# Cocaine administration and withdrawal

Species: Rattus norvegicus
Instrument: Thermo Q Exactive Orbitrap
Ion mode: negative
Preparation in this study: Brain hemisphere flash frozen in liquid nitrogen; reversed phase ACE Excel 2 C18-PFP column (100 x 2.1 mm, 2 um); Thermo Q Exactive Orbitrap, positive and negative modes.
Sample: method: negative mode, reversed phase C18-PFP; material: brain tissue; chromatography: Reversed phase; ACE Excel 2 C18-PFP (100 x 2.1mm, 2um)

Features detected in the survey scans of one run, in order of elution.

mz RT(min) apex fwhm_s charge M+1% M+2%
202.1 2.02 6.0e3 1 - - -
251.1 2.03 2.0e4 2 - - -
592.2 2.03 8.3e3 4 - - -
590.3 2.04 1.3e4 2 1 33 -
331.1 2.04 8.1e3 1 - - -
199.1 2.04 7.2e3 5 - - -
313.1 2.05 2.0e4 2 - - -
178.1 2.05 1.6e4 2 - - -
311.1 2.05 1.7e4 1 - - -
810.1 2.05 1.5e4 3 1 49 -
438.2 2.05 8.7e3 4 - - -
312.1 2.05 7.8e3 2 - - -
411.2 2.06 2.1e4 2 1 35 11
425.2 2.06 7.8e3 1 1 41 -
406.3 2.06 6.9e3 2 - - -
929.9 2.06 5.4e3 4 - - -
173.1 2.07 2.3e4 2 1 22 28
179.1 2.07 8.7e3 3 1 20 -
135.0 2.07 8.6e3 3 - - -
430.2 2.07 6.5e3 2 - - -
429.4 2.07 6.2e3 2 - - -
116.1 2.07 5.8e3 4 - - -
754.1 2.08 1.7e4 2 1 32 27
257.4 2.08 1.7e4 3 - - -
540.3 2.08 1.4e4 3 1 42 21
776.3 2.08 9.3e3 3 - - -
616.2 2.08 5.9e3 3 - - -
182.1 2.08 2.6e4 2 - - -
138.1 2.08 6.3e3 3 - - -
680.2 2.09 2.2e4 2 1 35 -
549.1 2.09 1.7e4 2 - - -
502.1 2.09 1.3e4 1 - - -
217.2 2.09 6.0e3 2 - - -
571.1 2.09 5.8e3 2 - - -
395.2 2.10 1.7e4 2 1 23 -
455.3 2.10 1.2e4 2 - - -
420.3 2.10 1.0e4 2 1 25 -
267.2 2.10 9.7e3 3 - - -
129.0 2.10 9.6e3 2 - - -
434.1 2.10 6.2e3 3 - - -
446.2 2.10 5.6e3 3 - - -
348.1 2.11 9.8e3 3 - - -
488.2 2.11 7.3e3 3 - - -
201.1 2.11 7.3e3 2 - - -
220.1 2.11 7.1e3 2 - - -
363.1 2.11 2.5e4 2 1 28 -
221.1 2.11 1.0e4 2 - - -
863.9 2.12 3.6e4 2 1 64 -
236.1 2.12 3.0e4 2 1 16 -
537.1 2.12 1.8e4 3 1 49 -
514.2 2.12 1.8e4 3 - - -
164.1 2.12 1.7e4 2 - - -
677.2 2.12 1.3e4 3 - - -
678.2 2.12 1.0e4 2 1 20 -
399.1 2.12 9.6e3 2 1 29 -
689.4 2.12 6.7e3 2 - - -
728.0 2.12 6.7e3 3 1 69 -
888.1 2.12 5.9e3 2 1 46 -
675.2 2.13 2.5e4 2 1 47 -
260.1 2.13 1.8e4 2 - - -
424.1 2.13 1.2e4 2 - - -
211.9 2.13 9.7e3 2 - - -
539.1 2.13 7.0e3 2 - - -
886.1 2.13 6.4e3 3 - - -
271.1 2.13 6.4e3 2 - - -
845.1 2.14 1.5e4 2 1 36 -
706.9 2.14 8.9e3 4 - - -
231.2 2.14 8.4e3 2 1 17 -
615.1 2.14 8.1e3 2 - - -
616.1 2.14 5.9e3 2 - - -
518.2 2.15 3.6e4 2 1 40 -
288.2 2.15 1.7e4 2 - - -
546.0 2.15 6.1e3 1 - - -
645.0 2.15 2.5e4 2 - - -
876.0 2.15 1.2e4 2 - - -
378.2 2.15 1.1e4 3 - - -
774.0 2.15 7.5e3 3 - - -
705.1 2.15 7.2e3 5 - - -
934.9 2.15 7.0e3 4 - - -
736.2 2.15 6.9e3 2 - - -
945.9 2.15 6.3e3 2 - - -
738.2 2.15 6.3e3 1 - - -
833.1 2.15 5.7e3 2 1 59 -
557.4 2.15 5.4e3 5 - - -
796.0 2.16 3.4e4 2 1 56 -
598.1 2.16 3.2e4 2 1 18 -
772.5 2.16 2.5e4 1 - - -
943.8 2.16 2.4e4 2 - - -
241.2 2.16 1.5e4 3 - - -
454.2 2.16 1.3e4 3 - - -
587.2 2.16 1.1e4 4 - - -
682.0 2.16 7.7e3 2 - - -
194.2 2.17 3.2e4 2 - - -
392.2 2.17 1.4e4 2 - - -
692.1 2.17 1.1e4 2 - - -
744.1 2.17 9.8e3 2 1 66 -
297.2 2.17 6.4e3 2 - - -
379.2 2.17 6.3e3 4 - - -
394.2 2.17 6.0e3 2 - - -
955.8 2.17 5.7e3 2 - - -
